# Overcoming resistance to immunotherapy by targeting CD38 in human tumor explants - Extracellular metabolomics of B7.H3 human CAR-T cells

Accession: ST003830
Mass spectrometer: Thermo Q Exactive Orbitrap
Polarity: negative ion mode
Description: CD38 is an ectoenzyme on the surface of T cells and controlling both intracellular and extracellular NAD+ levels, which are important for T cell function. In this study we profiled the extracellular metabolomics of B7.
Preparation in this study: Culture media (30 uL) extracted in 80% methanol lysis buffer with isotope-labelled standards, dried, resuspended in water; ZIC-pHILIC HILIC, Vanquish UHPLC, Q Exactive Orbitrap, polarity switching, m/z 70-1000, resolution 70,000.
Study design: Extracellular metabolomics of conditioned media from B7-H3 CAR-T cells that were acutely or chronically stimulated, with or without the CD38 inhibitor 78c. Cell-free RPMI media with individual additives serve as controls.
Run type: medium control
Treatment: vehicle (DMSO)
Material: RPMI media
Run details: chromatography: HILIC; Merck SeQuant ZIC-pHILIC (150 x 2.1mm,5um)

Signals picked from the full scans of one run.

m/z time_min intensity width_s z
394.103 9.22 3.0e5 9 -
157.050 9.22 2.8e5 7 -
281.027 9.22 2.7e5 7 -
361.007 9.24 1.3e6 11 -
239.064 9.24 1.3e6 9 -
321.079 9.24 1.1e6 18 -
300.120 9.24 1.1e6 11 -
227.064 9.24 9.7e5 6 -
190.035 9.24 8.5e5 49 -
145.050 9.24 6.1e5 21 -
397.079 9.24 5.2e5 19 -
511.110 9.24 4.3e5 8 -
263.040 9.24 3.2e5 15 -
132.868 9.24 3.1e5 10 -
307.047 9.24 2.8e5 23 -
323.078 9.26 2.3e6 10 -
350.077 9.26 1.1e6 10 -
145.042 9.26 8.8e5 7 -
121.029 9.26 8.4e5 81 -
322.082 9.26 6.2e5 10 -
348.074 9.26 4.7e5 13 -
109.029 9.26 4.7e5 14 -
433.079 9.26 4.2e5 11 -
539.121 9.26 4.2e5 9 -
162.056 9.26 3.9e5 21 -
335.095 9.26 3.6e5 13 -
362.089 9.26 3.5e5 8 -
393.101 9.26 3.1e5 6 -
164.056 9.26 2.9e5 18 -
360.011 9.26 2.8e5 11 -
162.040 9.26 2.8e5 15 -
365.135 9.26 2.7e5 10 -
495.163 9.28 1.7e6 8 -
125.035 9.28 1.3e6 11 -
320.067 9.28 1.3e6 10 -
175.061 9.28 1.1e6 9 -
459.169 9.28 7.9e5 9 1
181.038 9.28 7.2e5 10 -
471.078 9.28 5.2e5 13 -
168.047 9.28 5.1e5 11 -
187.072 9.28 4.9e5 8 -
494.166 9.28 4.5e5 8 -
189.051 9.28 3.9e5 16 -
171.041 9.28 3.2e5 18 -
703.209 9.28 2.6e5 6 -
109.040 9.30 2.4e6 10 -
481.163 9.30 2.3e6 9 1
329.087 9.30 1.5e6 9 -
449.122 9.30 8.6e5 8 -
332.114 9.30 8.1e5 8 -
435.142 9.30 6.7e5 8 -
319.027 9.30 6.5e5 10 -
481.147 9.30 5.9e5 7 -
378.085 9.30 5.7e5 13 -
315.100 9.30 3.7e5 7 -
365.089 9.30 3.5e5 9 -
183.035 9.30 3.5e5 10 -
140.035 9.30 3.4e5 71 -
394.080 9.30 3.2e5 18 -
84.045 9.30 2.9e5 14 -
276.072 9.30 2.7e5 7 -
247.093 9.32 1.9e6 10 1
101.072 9.32 1.4e6 10 -
230.066 9.32 7.8e5 10 -
245.077 9.32 6.2e5 8 -
275.088 9.32 6.2e5 10 -
349.077 9.32 6.1e5 16 -
130.998 9.32 5.9e5 23 -
217.082 9.32 5.6e5 8 -
395.063 9.32 4.3e5 8 -
497.136 9.32 3.9e5 8 -
157.123 9.32 3.9e5 83 -
168.066 9.32 3.5e5 25 -
290.088 9.32 3.4e5 15 -
100.040 9.34 1.5e6 16 -
188.104 9.34 7.6e5 9 -
215.067 9.34 6.0e5 8 -
454.137 9.34 5.9e5 6 -
458.125 9.34 5.4e5 7 -
507.126 9.34 5.2e5 6 -
203.067 9.34 4.8e5 13 -
361.058 9.34 4.8e5 16 -
289.067 9.34 4.4e5 13 -
229.044 9.34 4.3e5 9 -
395.111 9.34 4.1e5 6 -
126.019 9.34 3.9e5 17 -
307.077 9.34 3.6e5 14 -
399.094 9.34 2.9e5 6 -
372.970 9.34 2.9e5 7 -
82.030 9.36 2.6e6 18 -
99.045 9.36 1.3e6 32 -
299.024 9.36 8.6e5 8 -
145.110 9.36 8.4e5 11 -
183.017 9.36 8.3e5 11 -
126.056 9.36 8.0e5 28 -
267.047 9.36 7.9e5 11 -
98.024 9.36 7.7e5 76 -
294.993 9.36 6.3e5 8 -
218.067 9.36 6.0e5 14 -
145.080 9.36 5.8e5 11 -
189.040 9.36 4.4e5 10 -
333.063 9.36 3.8e5 15 -
259.056 9.36 3.6e5 8 -
377.002 9.36 3.4e5 5 -
349.094 9.36 3.2e5 17 -
277.037 9.36 3.0e5 9 -
135.056 9.36 2.7e5 60 -
229.082 9.36 2.6e5 15 -
319.078 9.38 1.5e6 10 -
292.058 9.38 1.1e6 8 -
337.088 9.38 9.2e5 8 -
208.985 9.38 8.6e5 13 -
311.109 9.38 8.5e5 10 -
219.175 9.38 4.3e5 82 -
154.051 9.38 3.5e5 24 -
329.078 9.38 3.2e5 5 -
257.077 9.40 6.0e5 8 -
467.147 9.40 4.4e5 6 -
345.027 9.40 4.1e5 13 -
188.020 9.40 3.5e5 13 -
210.982 9.40 3.4e5 13 -
342.068 9.40 2.7e5 6 -
343.076 9.42 1.3e6 8 -
319.047 9.42 1.2e6 11 -
300.039 9.42 9.2e5 10 -
374.053 9.42 8.6e5 7 -
305.062 9.42 8.3e5 7 -
371.083 9.42 7.4e5 17 -
450.105 9.42 5.5e5 6 -
189.004 9.42 5.2e5 14 -
329.032 9.42 5.2e5 7 -
315.071 9.42 4.0e5 7 -
344.043 9.42 3.0e5 11 -
96.009 9.42 2.9e5 29 -
445.090 9.42 2.8e5 11 -
374.041 9.43 2.4e6 10 -
175.035 9.43 1.1e6 14 -
348.062 9.43 1.1e6 8 -
132.043 9.43 6.8e5 10 -
170.993 9.43 6.7e5 39 -
323.073 9.43 6.2e5 8 -
365.036 9.43 4.7e5 15 -
200.024 9.43 4.4e5 10 -
391.052 9.43 3.4e5 10 -
442.119 9.43 3.4e5 9 -
278.042 9.43 3.2e5 9 -
175.039 9.43 3.0e5 13 -
334.046 9.43 2.8e5 8 -
307.030 9.43 2.7e5 24 -
95.025 9.45 1.0e6 11 -
335.042 9.45 8.0e5 10 -
357.026 9.45 6.9e5 9 -
322.021 9.45 6.2e5 8 -
222.043 9.45 5.4e5 11 -
341.072 9.45 5.4e5 11 -
278.051 9.45 4.8e5 13 -
333.026 9.45 4.3e5 16 -
321.013 9.45 3.4e5 7 -
325.041 9.45 3.2e5 17 -
153.028 9.47 2.3e6 10 -
329.060 9.47 1.6e6 9 1
285.081 9.47 1.5e6 10 -
278.002 9.47 8.7e5 11 -
346.046 9.47 7.9e5 10 -
437.019 9.47 5.6e5 8 -
111.020 9.47 5.1e5 13 -
123.056 9.47 4.1e5 46 -
197.006 9.47 4.1e5 13 -
131.054 9.47 3.4e5 8 -
393.048 9.47 3.2e5 14 -
234.991 9.47 3.1e5 14 -
316.035 9.49 2.1e6 10 -
339.057 9.49 1.7e6 16 -
201.021 9.49 1.6e6 11 -
373.039 9.49 1.5e6 9 -
124.040 9.49 1.2e6 278 -
253.002 9.49 7.4e5 17 -
363.038 9.49 6.6e5 33 1
372.030 9.49 4.8e5 7 -
443.078 9.49 3.2e5 13 -
429.047 9.49 3.1e5 9 -
507.079 9.49 3.0e5 10 -
350.049 9.49 3.0e5 7 -
169.002 9.49 3.0e5 9 -
433.174 9.49 3.0e5 14 -
452.095 9.51 1.4e6 15 1
356.975 9.51 8.8e5 17 -
309.046 9.51 7.4e5 18 -
175.086 9.51 6.2e5 13 -
175.012 9.51 5.4e5 11 -
123.902 9.51 4.4e5 53 -
353.072 9.51 2.6e5 9 -
309.080 9.53 9.3e5 25 -
337.077 9.53 7.0e5 9 -
346.137 9.53 3.3e5 16 -
349.041 9.55 5.1e5 18 -
432.923 9.55 4.9e5 21 -
157.050 9.55 3.7e5 13 -
366.067 9.55 3.2e5 18 -
328.052 9.55 2.8e5 9 -
